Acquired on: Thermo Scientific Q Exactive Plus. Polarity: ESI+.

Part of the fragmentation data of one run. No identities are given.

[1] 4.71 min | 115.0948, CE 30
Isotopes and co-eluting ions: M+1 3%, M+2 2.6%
productMz = [55.453, 69.105, 72.572, 74.952, 76.861, 97.425];
i = [37, 100, 38, 42, 40, 79];

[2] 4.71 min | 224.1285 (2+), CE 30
productMz = [58.066, 60.081, 79.055, 93.070, 121.065, 136.076, 136.112, 165.055, 200.972, 224.128];
i = [11, 8, 8, 22, 18, 14, 10, 42, 10, 100];

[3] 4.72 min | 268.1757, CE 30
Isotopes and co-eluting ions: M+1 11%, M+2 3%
productMz = [68.958, 70.066, 72.081, 73.029, 74.060, 84.081, 86.096, 103.039, 110.071];
i = [100, 63, 46, 54, 33, 98, 74, 87, 55];

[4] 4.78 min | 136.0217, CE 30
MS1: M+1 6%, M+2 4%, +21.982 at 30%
productMz = [56.225, 69.245, 69.248, 76.306, 95.014, 101.851, 136.021];
i = [38, 57, 49, 37, 36, 38, 100];

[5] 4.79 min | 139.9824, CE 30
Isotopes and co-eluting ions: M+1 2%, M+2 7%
productMz = [68.076, 80.945, 116.966, 139.982];
i = [100, 24, 75, 61];

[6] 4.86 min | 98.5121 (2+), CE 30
productMz = [55.055, 57.935, 70.066, 72.937, 79.055, 81.070, 87.004, 97.010, 113.964, 131.974];
i = [24, 13, 16, 16, 30, 100, 32, 16, 24, 14];

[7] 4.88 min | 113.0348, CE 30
productMz = [54.716, 54.976, 59.979, 79.928, 101.271];
i = [96, 87, 89, 100, 85];

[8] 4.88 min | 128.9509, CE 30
productMz = [55.472, 60.620, 62.348, 70.601];
i = [100, 93, 88, 88];

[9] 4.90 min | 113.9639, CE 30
productMz = [50.045, 54.417, 80.917, 100.118];
i = [88, 86, 100, 86];

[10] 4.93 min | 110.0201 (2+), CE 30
productMz = [52.339, 67.951, 89.001, 90.198, 97.425, 101.377, 106.307];
i = [12, 100, 12, 13, 56, 12, 12];

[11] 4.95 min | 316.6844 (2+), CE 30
productMz = [70.066, 72.081, 85.029, 86.097, 87.044, 103.039, 116.070, 199.181, 274.663, 289.668];
i = [42, 25, 48, 90, 45, 32, 52, 29, 100, 34];

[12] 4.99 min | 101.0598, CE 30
productMz = [51.414];
i = [100];

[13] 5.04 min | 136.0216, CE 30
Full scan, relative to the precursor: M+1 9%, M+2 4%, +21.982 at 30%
productMz = [57.338, 62.008, 87.420, 90.086, 107.762, 136.022];
i = [28, 31, 30, 34, 30, 100];

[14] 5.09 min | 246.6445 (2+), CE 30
productMz = [156.081, 174.091, 177.636, 188.070, 191.634, 192.135, 200.639, 214.637, 223.642, 230.081];
i = [79, 20, 20, 21, 100, 31, 51, 48, 19, 28];

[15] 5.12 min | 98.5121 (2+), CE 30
productMz = [55.055, 57.935, 68.650, 70.065, 72.937, 79.055, 81.070, 87.004, 88.004, 113.964];
i = [24, 17, 19, 28, 19, 30, 100, 44, 16, 30];

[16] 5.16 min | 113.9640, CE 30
productMz = [56.796, 68.133, 68.577, 70.571, 97.425, 101.264, 103.077];
i = [34, 31, 100, 33, 82, 37, 34];

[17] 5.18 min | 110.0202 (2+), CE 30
productMz = [68.580, 71.812, 73.630, 78.262, 85.919, 97.425, 126.721, 161.199, 217.818];
i = [100, 27, 24, 27, 26, 57, 31, 30, 28];

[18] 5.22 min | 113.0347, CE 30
productMz = [52.102, 52.817, 55.982];
i = [100, 81, 94];

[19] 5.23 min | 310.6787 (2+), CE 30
productMz = [70.066, 81.034, 84.081, 85.029, 103.039, 116.071, 129.102, 146.027, 152.107, 230.150];
i = [35, 100, 23, 60, 74, 61, 36, 38, 26, 21];

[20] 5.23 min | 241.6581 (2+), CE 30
productMz = [70.066, 72.081, 84.081, 112.087, 116.071, 127.087, 239.150, 240.155, 268.177, 383.240];
i = [88, 100, 20, 10, 97, 9, 67, 10, 43, 15];

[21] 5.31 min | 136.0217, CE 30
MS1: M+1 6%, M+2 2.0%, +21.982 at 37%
productMz = [57.755, 68.563, 80.157, 80.813, 130.138, 136.021];
i = [46, 57, 52, 56, 55, 100];

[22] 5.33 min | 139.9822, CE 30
productMz = [100.048, 116.966, 139.982];
i = [26, 100, 50];

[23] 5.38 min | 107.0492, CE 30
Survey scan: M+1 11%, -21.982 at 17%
productMz = [51.469, 54.093, 65.831, 67.124];
i = [92, 91, 99, 100];

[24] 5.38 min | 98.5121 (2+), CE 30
productMz = [55.055, 57.935, 70.066, 71.050, 72.938, 79.055, 81.070, 87.004, 113.964, 131.974];
i = [15, 17, 16, 13, 15, 24, 100, 37, 22, 17];

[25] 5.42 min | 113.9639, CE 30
productMz = [59.905, 60.108, 68.579, 88.076, 97.423, 97.428, 97.777, 98.342];
i = [25, 25, 100, 28, 59, 27, 26, 24];

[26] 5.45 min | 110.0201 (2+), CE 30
productMz = [55.443, 71.149, 106.955];
i = [76, 100, 82];

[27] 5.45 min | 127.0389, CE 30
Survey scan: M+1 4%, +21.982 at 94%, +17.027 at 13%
productMz = [50.123, 51.339, 52.015];
i = [100, 95, 98];

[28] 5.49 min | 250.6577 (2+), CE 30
productMz = [59.050, 70.066, 84.045, 84.081, 86.096, 98.060, 98.984, 116.071, 129.102, 254.150];
i = [17, 88, 10, 28, 23, 17, 35, 100, 74, 10];

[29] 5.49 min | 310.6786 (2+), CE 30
productMz = [69.034, 70.066, 84.081, 85.029, 116.071, 129.102, 230.150, 250.658, 343.235, 458.298];
i = [21, 61, 35, 87, 100, 71, 32, 22, 33, 25];

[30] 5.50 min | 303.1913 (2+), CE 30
productMz = [68.488, 76.040, 98.096, 144.102, 180.102, 257.186, 285.091, 303.192];
i = [6, 4, 14, 100, 6, 5, 4, 18];

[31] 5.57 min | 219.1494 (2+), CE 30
productMz = [84.081, 95.049, 98.096, 100.076, 105.034, 106.037, 120.081, 131.049, 171.149, 333.265];
i = [12, 6, 9, 15, 100, 7, 6, 7, 9, 12];

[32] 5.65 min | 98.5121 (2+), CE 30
productMz = [55.055, 57.935, 70.066, 79.055, 81.070, 87.004, 88.004, 97.009, 113.964, 131.974];
i = [21, 16, 20, 29, 100, 38, 17, 18, 21, 20];

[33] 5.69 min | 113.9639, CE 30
productMz = [60.466, 70.615, 94.944, 97.422];
i = [98, 97, 97, 100];

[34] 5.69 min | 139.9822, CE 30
productMz = [66.176, 67.265, 84.663, 116.966, 128.626, 139.982];
i = [21, 23, 22, 100, 25, 56];

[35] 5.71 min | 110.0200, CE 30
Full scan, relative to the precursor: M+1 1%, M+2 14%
productMz = [53.590, 57.194, 63.139, 68.169, 68.173, 89.693, 91.320, 96.197, 97.421, 97.427];
i = [18, 20, 20, 41, 100, 20, 23, 20, 39, 41];

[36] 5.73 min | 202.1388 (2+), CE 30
productMz = [68.241, 123.091, 124.076, 125.083, 126.091, 139.597, 140.099, 180.102, 195.112, 261.160];
i = [21, 13, 12, 68, 41, 100, 17, 14, 34, 13];

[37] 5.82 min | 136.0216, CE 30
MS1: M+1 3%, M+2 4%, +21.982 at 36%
productMz = [66.576, 66.751, 71.341, 76.110, 77.220, 90.155, 97.422, 136.022];
i = [37, 40, 47, 41, 43, 45, 44, 100];

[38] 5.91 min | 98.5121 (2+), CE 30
productMz = [55.055, 57.935, 70.066, 72.938, 79.054, 81.070, 87.004, 88.004, 113.964, 131.974];
i = [14, 18, 15, 19, 29, 100, 35, 14, 21, 16];

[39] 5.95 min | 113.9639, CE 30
productMz = [53.291, 53.806, 65.175, 67.359, 70.615, 96.259, 97.424];
i = [68, 65, 60, 64, 100, 58, 57];

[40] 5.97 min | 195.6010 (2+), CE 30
productMz = [58.996, 60.081, 68.167, 85.029, 86.990, 89.060, 105.000, 133.086, 244.154, 286.200];
i = [50, 10, 10, 100, 38, 65, 12, 13, 24, 9];

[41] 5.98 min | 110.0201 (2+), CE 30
productMz = [56.182, 60.319, 68.171, 97.423, 154.718, 176.151];
i = [13, 16, 100, 29, 18, 17];

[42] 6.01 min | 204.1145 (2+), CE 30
productMz = [58.996, 60.045, 60.081, 68.918, 85.028, 86.990, 105.000, 181.111, 244.154, 286.201];
i = [44, 28, 16, 14, 100, 72, 23, 19, 42, 41];

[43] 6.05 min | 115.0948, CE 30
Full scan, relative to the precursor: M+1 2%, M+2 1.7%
productMz = [64.912, 71.213, 108.601, 110.817];
i = [100, 92, 91, 92];

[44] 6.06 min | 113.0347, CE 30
productMz = [55.892, 95.021, 100.682];
i = [84, 100, 91];

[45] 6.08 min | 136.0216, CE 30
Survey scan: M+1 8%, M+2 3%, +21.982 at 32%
productMz = [63.061, 68.647, 97.425, 113.247, 113.650, 119.616, 136.022];
i = [23, 100, 49, 25, 23, 24, 47];

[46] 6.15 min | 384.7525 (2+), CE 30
productMz = [70.066, 72.081, 84.081, 86.097, 127.087, 129.102, 185.165, 213.160, 384.749, 556.345];
i = [27, 50, 15, 100, 15, 25, 61, 35, 20, 50];

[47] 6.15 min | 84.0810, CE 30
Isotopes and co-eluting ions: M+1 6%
productMz = [56.050, 84.081];
i = [46, 100];

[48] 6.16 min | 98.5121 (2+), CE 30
productMz = [55.055, 57.935, 67.767, 70.066, 79.055, 81.070, 87.004, 96.009, 113.964, 131.974];
i = [14, 12, 56, 17, 28, 100, 36, 12, 23, 15];

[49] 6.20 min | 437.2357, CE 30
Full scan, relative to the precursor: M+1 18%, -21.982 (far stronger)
productMz = [67.984, 67.988, 70.066, 86.097, 261.970, 437.236];
i = [1, 2, 1, 1, 1, 100];

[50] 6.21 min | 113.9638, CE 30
productMz = [50.641, 59.586, 65.277, 68.409, 68.413, 97.422, 97.428, 105.344];
i = [27, 26, 28, 100, 52, 65, 33, 28];

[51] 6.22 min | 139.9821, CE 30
productMz = [70.078, 108.860, 116.966, 139.981];
i = [57, 35, 100, 50];

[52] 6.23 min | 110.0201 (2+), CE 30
productMz = [53.395, 60.700, 69.441, 69.444, 86.490, 97.424, 118.694, 170.896, 175.453, 196.509];
i = [52, 52, 100, 79, 60, 78, 67, 59, 65, 55];

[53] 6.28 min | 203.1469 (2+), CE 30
productMz = [55.055, 83.086, 86.096, 108.081, 113.107, 126.091, 168.102, 195.112, 203.145, 280.202];
i = [34, 92, 35, 31, 13, 100, 43, 17, 31, 43];

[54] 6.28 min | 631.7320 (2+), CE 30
productMz = [110.071, 130.086, 156.077, 159.092, 175.107, 203.102, 622.729, 623.214, 631.732, 1060.348];
i = [22, 26, 29, 22, 12, 10, 18, 19, 100, 10];

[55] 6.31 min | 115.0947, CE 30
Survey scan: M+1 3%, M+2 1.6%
productMz = [56.084, 68.433, 96.072, 97.424];
i = [22, 100, 22, 52];

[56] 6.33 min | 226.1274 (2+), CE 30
productMz = [58.996, 69.070, 81.070, 85.029, 86.990, 105.001, 109.065, 109.102, 162.113, 330.228];
i = [82, 21, 25, 100, 98, 60, 25, 26, 61, 97];

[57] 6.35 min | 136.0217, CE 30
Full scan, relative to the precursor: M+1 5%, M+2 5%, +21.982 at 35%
productMz = [60.242, 72.118, 79.558, 89.297, 94.284, 109.980, 128.357, 136.022];
i = [39, 45, 37, 45, 33, 35, 38, 100];

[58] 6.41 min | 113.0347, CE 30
productMz = [50.663, 52.079, 68.747, 98.420];
i = [87, 86, 85, 100];

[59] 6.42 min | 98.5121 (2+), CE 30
productMz = [57.936, 70.066, 72.938, 79.055, 81.070, 87.004, 88.004, 97.010, 113.964, 131.974];
i = [18, 16, 18, 29, 100, 53, 15, 15, 26, 15];

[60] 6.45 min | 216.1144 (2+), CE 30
productMz = [55.055, 60.081, 79.054, 85.029, 103.039, 107.049, 108.053, 155.604, 162.112, 310.202];
i = [9, 8, 13, 26, 7, 91, 9, 11, 100, 7];
